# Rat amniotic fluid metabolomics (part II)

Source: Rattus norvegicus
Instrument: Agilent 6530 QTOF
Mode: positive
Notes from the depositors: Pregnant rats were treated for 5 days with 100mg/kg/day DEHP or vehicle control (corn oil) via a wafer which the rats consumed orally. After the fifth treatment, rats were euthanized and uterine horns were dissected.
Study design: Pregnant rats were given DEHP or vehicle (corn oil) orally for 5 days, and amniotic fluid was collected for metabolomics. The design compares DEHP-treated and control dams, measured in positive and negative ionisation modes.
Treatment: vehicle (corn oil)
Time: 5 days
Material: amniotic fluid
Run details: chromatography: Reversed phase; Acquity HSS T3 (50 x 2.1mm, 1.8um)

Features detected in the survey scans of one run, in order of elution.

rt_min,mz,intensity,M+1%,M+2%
16.36,271.167,2.7e3,-,-
16.37,186.988,4.0e3,-,-
16.37,140.962,2.0e3,-,-
16.40,129.029,2.5e3,-,-
16.40,136.039,2.2e3,-,-
16.40,132.102,1.8e3,-,-
16.40,140.990,3.3e3,-,-
16.40,144.984,2.9e3,-,-
16.41,143.032,2.4e3,-,-
16.42,156.994,1.9e3,-,-
16.43,441.191,2.8e3,29,-
16.44,156.991,1.9e3,-,-
16.47,131.945,1.7e3,-,-
16.48,387.182,1.7e3,34,-
16.48,155.029,1.7e3,-,-
16.49,139.965,2.5e3,-,-
16.53,289.178,4.6e3,18,-
16.55,142.967,6.4e3,-,-
16.55,237.146,1.7e3,-,-
16.55,186.988,3.8e3,-,-
16.55,139.967,2.4e3,-,-
16.57,173.977,2.4e3,-,-
16.57,271.090,2.3e3,26,-
16.57,271.164,1.7e3,-,-
16.58,224.097,4.0e3,-,-
16.60,156.992,2.0e3,-,-
16.63,136.043,1.9e3,-,-
16.66,255.158,1.9e3,-,-
16.69,275.162,2.1e3,-,-
16.70,343.155,3.5e3,-,-
16.70,271.168,2.3e3,-,-
16.70,140.963,2.3e3,-,-
16.74,136.041,1.7e3,-,-
16.75,257.116,5.0e3,19,-
16.75,140.994,3.9e3,-,-
16.77,299.166,2.0e3,-,-
16.77,365.171,1.7e3,-,-
16.81,170.988,2.0e3,-,-
16.82,140.993,3.4e3,-,-
16.82,149.005,1.8e3,-,-
16.84,221.152,1.7e3,-,-
16.84,124.971,1.7e3,-,-
16.85,139.969,2.5e3,-,-
16.85,173.976,2.3e3,-,-
16.87,273.146,4.9e3,20,-
16.88,233.155,1.9e3,-,-
16.90,151.036,2.7e3,-,-
16.90,136.042,2.0e3,-,-
16.90,132.101,1.8e3,-,-
16.90,140.988,3.2e3,-,-
16.90,223.168,2.0e3,-,-
16.91,245.153,3.6e3,28,-
16.91,275.160,2.0e3,-,-
16.92,293.162,2.0e3,-,-
16.95,350.987,3.8e3,12,33
16.95,348.990,3.3e3,13,-
16.95,170.991,1.9e3,-,-
16.95,129.027,2.8e3,-,-
17.00,136.039,2.0e3,-,-
17.00,257.169,1.9e3,-,-
17.03,391.209,2.4e3,25,-
17.03,222.960,2.3e3,-,-
17.04,251.133,2.7e3,24,-
17.04,156.991,2.3e3,-,-
17.05,86.962,1.7e3,-,-
17.06,259.095,5.0e3,23,-
17.08,168.016,2.5e3,-,-
17.08,173.975,2.1e3,-,-
17.11,140.993,3.5e3,-,-
17.11,152.948,1.8e3,-,-
17.12,249.112,5.0e3,-,-
17.12,143.031,2.9e3,-,-
17.15,139.968,3.1e3,-,-
17.15,271.186,2.0e3,-,-
17.15,206.154,6.9e3,-,-
17.15,302.269,3.0e3,24,-
17.18,371.183,3.2e3,30,-
17.18,318.301,2.0e3,23,-
17.23,140.989,3.6e3,-,-
17.25,275.162,3.1e3,-,-
17.25,235.165,2.1e3,-,-
17.25,101.964,1.9e3,-,-
17.26,155.029,1.8e3,-,-
17.26,178.122,1.7e3,-,-
17.29,136.042,2.3e3,-,-
17.29,239.168,1.9e3,-,-
17.30,271.168,4.6e3,23,-
17.31,282.204,2.6e3,-,-
17.32,230.248,7.9e3,23,-
17.32,140.993,3.8e3,-,-
17.32,173.975,2.1e3,-,-
17.33,195.584,5.9e3,-,-
17.33,376.261,2.8e3,29,-
17.34,233.154,4.3e3,-,-
17.34,214.254,2.9e3,21,-
17.35,155.029,1.8e3,-,-
17.35,156.569,1.7e3,-,-
17.36,491.183,4.9e3,31,34
17.38,158.053,4.1e3,27,-
17.38,156.994,1.8e3,-,-
